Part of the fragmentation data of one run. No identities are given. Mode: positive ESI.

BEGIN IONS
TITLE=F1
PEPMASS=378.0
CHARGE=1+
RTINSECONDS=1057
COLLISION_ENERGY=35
309.9 100
END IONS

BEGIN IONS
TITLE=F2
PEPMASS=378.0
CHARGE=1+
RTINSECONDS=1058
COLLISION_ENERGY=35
310.0 100
END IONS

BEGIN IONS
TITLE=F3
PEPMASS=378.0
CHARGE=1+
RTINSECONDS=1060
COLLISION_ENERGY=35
310.0 100
END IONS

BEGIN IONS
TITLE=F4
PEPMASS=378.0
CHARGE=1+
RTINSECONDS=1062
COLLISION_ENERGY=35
310.0 100
END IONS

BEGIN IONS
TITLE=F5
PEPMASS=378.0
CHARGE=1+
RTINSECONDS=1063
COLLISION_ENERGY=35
310.0 100
END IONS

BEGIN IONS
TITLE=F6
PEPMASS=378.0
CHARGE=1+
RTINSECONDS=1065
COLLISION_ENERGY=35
310.0 100
END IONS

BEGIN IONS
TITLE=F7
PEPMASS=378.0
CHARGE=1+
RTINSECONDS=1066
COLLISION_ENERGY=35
310.0 100
END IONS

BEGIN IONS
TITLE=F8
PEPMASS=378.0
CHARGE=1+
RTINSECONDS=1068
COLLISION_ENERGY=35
310.0 100
END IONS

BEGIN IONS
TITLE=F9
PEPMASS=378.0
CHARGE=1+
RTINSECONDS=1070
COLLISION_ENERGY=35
310.0 100
END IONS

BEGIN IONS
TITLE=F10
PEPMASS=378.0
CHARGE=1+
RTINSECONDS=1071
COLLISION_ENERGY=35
310.0 100
END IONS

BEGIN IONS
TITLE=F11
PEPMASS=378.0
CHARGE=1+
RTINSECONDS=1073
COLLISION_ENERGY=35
310.0 100
END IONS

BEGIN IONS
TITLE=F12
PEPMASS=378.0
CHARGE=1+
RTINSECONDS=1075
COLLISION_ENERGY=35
310.0 100
END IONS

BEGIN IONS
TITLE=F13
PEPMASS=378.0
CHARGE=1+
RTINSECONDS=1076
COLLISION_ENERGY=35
310.0 100
END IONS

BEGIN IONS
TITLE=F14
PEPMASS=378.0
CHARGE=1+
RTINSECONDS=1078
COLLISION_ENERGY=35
310.0 100
END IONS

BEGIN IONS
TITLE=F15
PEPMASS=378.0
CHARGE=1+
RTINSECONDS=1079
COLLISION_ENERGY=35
310.0 100
END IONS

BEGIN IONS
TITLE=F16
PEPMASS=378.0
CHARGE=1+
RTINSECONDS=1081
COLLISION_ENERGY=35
310.0 100
END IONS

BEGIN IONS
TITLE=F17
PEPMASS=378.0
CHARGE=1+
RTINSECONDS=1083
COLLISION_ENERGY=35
309.9 100
END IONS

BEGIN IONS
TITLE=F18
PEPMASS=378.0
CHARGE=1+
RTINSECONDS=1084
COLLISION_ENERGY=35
310.0 100
END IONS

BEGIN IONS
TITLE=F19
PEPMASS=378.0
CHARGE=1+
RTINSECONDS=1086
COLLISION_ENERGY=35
309.9 100
END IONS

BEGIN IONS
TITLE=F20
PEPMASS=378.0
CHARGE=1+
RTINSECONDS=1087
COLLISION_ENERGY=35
310.0 100
END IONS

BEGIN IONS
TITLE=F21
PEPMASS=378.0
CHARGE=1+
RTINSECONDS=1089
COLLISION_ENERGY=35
310.0 100
END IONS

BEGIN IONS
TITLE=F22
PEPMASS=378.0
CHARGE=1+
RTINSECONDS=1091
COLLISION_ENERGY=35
309.9 100
END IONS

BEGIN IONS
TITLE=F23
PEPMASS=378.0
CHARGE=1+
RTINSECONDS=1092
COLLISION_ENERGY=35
310.0 100
END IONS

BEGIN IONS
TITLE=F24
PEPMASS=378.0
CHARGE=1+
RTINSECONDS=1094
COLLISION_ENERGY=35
310.0 100
END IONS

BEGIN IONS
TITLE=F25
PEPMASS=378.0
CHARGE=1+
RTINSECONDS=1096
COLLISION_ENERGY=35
310.0 100
END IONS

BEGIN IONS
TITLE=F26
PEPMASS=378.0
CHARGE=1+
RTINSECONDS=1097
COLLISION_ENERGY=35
310.0 100
END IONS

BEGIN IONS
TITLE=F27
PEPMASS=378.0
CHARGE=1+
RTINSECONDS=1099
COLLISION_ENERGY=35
310.0 100
END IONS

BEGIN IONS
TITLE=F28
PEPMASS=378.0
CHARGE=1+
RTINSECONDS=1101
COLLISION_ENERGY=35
310.0 100
END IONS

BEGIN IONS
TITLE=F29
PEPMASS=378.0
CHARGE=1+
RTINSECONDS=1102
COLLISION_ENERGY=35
310.0 100
END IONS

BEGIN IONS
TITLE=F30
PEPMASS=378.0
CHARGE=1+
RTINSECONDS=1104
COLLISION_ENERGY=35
310.0 100
END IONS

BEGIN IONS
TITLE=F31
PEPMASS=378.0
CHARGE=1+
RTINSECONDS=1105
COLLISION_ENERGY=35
310.0 100
END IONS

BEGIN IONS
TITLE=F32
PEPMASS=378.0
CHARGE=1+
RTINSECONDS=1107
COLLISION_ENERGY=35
310.0 100
END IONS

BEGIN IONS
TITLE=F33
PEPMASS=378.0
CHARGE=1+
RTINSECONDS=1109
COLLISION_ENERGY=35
310.0 100
END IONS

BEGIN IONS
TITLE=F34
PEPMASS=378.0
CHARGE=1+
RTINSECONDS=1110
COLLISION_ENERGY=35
310.0 100
END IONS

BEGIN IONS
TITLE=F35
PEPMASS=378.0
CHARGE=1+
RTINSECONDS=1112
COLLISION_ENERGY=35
310.0 100
END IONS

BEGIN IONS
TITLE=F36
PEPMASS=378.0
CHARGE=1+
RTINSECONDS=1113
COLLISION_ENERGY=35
310.0 100
END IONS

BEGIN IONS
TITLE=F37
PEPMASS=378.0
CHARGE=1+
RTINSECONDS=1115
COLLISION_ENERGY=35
310.0 100
END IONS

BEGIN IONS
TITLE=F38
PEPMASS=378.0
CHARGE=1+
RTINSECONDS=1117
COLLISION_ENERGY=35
310.0 100
END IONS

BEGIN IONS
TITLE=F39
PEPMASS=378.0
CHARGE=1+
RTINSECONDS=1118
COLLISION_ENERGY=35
310.0 100
END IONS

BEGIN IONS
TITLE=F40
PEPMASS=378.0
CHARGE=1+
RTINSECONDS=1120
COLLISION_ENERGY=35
310.0 100
END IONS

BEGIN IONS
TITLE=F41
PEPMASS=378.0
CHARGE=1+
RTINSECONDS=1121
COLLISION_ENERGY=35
310.0 100
END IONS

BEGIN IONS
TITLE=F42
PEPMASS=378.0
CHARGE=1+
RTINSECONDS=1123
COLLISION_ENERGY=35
310.0 100
END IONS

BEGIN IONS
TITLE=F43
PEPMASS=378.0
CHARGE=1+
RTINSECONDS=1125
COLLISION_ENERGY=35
310.0 100
END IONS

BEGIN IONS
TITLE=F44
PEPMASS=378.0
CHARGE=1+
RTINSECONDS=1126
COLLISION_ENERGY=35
310.0 100
END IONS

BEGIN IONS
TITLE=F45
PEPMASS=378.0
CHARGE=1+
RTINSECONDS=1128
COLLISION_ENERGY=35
310.0 100
END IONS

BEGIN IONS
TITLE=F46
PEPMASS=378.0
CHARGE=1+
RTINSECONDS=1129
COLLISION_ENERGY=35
310.0 100
END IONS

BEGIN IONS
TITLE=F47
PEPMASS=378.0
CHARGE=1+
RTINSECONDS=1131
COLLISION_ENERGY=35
310.0 100
END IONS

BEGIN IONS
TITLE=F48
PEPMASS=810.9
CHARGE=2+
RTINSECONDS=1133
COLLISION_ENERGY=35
666.1 15
679.9 32
680.5 23
722.7 14
727.7 4
736.6 100
737.4 7
788.1 17
793.2 8
801.6 5
994.5 4
1065.5 8
1066.5 4
1164.5 18
1165.6 10
1221.5 7
1222.6 5
END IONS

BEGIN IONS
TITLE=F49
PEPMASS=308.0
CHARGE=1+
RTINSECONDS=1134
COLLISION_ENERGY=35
175.0 9
202.0 27
208.1 7
209.1 9
244.1 89
245.1 13
266.0 54
280.0 100
END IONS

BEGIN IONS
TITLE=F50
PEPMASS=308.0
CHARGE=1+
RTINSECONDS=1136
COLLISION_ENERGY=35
175.1 9
180.1 4
202.0 28
208.1 7
209.2 9
244.1 86
245.1 12
265.9 53
280.0 100
END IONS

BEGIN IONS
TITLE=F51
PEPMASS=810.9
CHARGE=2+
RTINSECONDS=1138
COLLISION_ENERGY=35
666.0 15
680.1 54
681.0 6
722.4 9
723.1 6
727.7 4
736.6 100
737.5 9
788.1 17
793.7 9
994.4 4
1065.4 8
1164.5 18
1165.5 9
1221.6 7
1222.6 5
END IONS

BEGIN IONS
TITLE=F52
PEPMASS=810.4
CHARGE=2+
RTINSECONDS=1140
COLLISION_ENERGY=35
666.1 15
680.1 56
681.0 5
722.6 16
727.6 5
736.6 100
737.5 8
788.1 21
793.2 9
801.7 4
994.5 4
1065.5 8
1066.4 5
1164.5 19
1165.5 11
1221.5 7
1222.6 5
END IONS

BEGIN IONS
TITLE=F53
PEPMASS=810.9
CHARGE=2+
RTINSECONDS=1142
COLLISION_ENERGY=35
666.1 14
679.8 31
680.5 25
722.6 13
727.8 5
736.6 100
737.4 9
788.1 19
793.2 9
1065.5 8
1164.5 17
1165.5 9
1221.6 8
1222.6 4
END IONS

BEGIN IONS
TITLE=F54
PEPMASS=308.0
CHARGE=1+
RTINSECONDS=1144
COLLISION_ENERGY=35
175.0 9
202.0 28
208.1 7
209.1 10
244.1 91
245.1 13
265.9 57
280.0 100
END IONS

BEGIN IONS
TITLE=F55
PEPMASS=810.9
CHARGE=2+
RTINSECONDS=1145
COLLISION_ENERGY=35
308.2 5
665.9 15
666.5 13
680.1 96
681.0 10
722.4 14
723.0 14
727.7 7
736.3 100
737.0 99
787.9 20
788.6 16
793.2 12
794.0 7
801.6 5
994.4 7
1065.5 14
1066.5 8
1164.5 33
1165.6 16
1221.6 14
1222.6 9
END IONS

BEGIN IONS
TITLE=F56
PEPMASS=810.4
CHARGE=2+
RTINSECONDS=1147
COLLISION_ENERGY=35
666.0 24
679.9 59
680.5 38
722.6 21
728.1 8
736.4 100
737.0 80
788.1 26
793.2 14
794.0 5
801.7 8
994.4 6
1065.5 13
1066.6 6
1164.5 30
1165.6 15
1221.5 11
1222.6 7
END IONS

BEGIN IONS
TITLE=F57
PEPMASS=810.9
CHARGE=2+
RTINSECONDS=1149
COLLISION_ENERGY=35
308.2 5
666.1 24
680.1 89
681.0 8
722.6 23
727.7 8
736.4 100
737.0 73
787.9 14
788.6 15
793.3 13
794.0 5
801.6 6
994.4 6
1065.5 12
1066.5 6
1164.5 27
1165.6 16
1221.6 12
1222.6 7
END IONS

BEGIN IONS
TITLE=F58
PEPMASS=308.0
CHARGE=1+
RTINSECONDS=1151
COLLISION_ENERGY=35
175.0 9
202.0 29
208.1 7
209.2 9
244.1 88
245.1 12
265.9 55
280.0 100
END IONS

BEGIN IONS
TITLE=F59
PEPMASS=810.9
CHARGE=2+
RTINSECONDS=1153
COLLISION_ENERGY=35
665.8 9
666.5 7
679.8 35
680.5 24
722.4 10
723.1 6
727.7 4
736.6 100
737.4 11
787.9 12
788.5 8
793.2 8
1065.5 8
1066.6 4
1164.5 17
1165.6 9
1221.5 6
1222.6 5
END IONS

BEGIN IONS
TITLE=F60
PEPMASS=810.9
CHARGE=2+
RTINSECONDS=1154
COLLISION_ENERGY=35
665.9 14
666.5 11
679.8 53
680.4 43
722.4 15
723.1 11
728.1 7
736.3 100
737.0 84
787.9 18
788.5 16
792.8 6
793.6 12
801.6 5
994.5 8
1065.5 13
1066.5 5
1164.5 31
1165.6 14
1221.5 13
1222.6 7
END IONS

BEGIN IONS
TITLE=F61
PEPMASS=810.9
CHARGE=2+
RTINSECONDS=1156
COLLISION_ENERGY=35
666.1 12
680.1 52
722.6 17
727.7 5
736.6 100
737.4 8
788.1 19
793.2 9
1065.5 7
1164.5 17
1165.6 9
1221.6 8
1222.6 5
END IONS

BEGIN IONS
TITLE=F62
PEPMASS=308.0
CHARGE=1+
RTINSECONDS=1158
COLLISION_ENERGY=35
175.0 9
202.0 27
208.1 9
209.1 9
244.0 89
245.0 14
265.9 54
280.0 100
END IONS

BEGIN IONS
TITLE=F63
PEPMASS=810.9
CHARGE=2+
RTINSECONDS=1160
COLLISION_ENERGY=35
666.1 15
680.0 49
681.0 5
722.6 14
728.1 6
736.6 100
737.4 10
787.8 8
788.5 11
793.2 9
801.7 5
1065.5 8
1066.5 4
1164.5 18
1165.5 9
1221.6 8
1222.6 5
END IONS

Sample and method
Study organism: Jatropha curcas
Mass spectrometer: LTQ-FT (Thermo Fisher Scientific)
Run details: organism: Jatropha curcas; isolate: KDRI2022_MSR1_SSP003; tissue: leaf
Project: Jatropha curcas leaf metabolite analysis
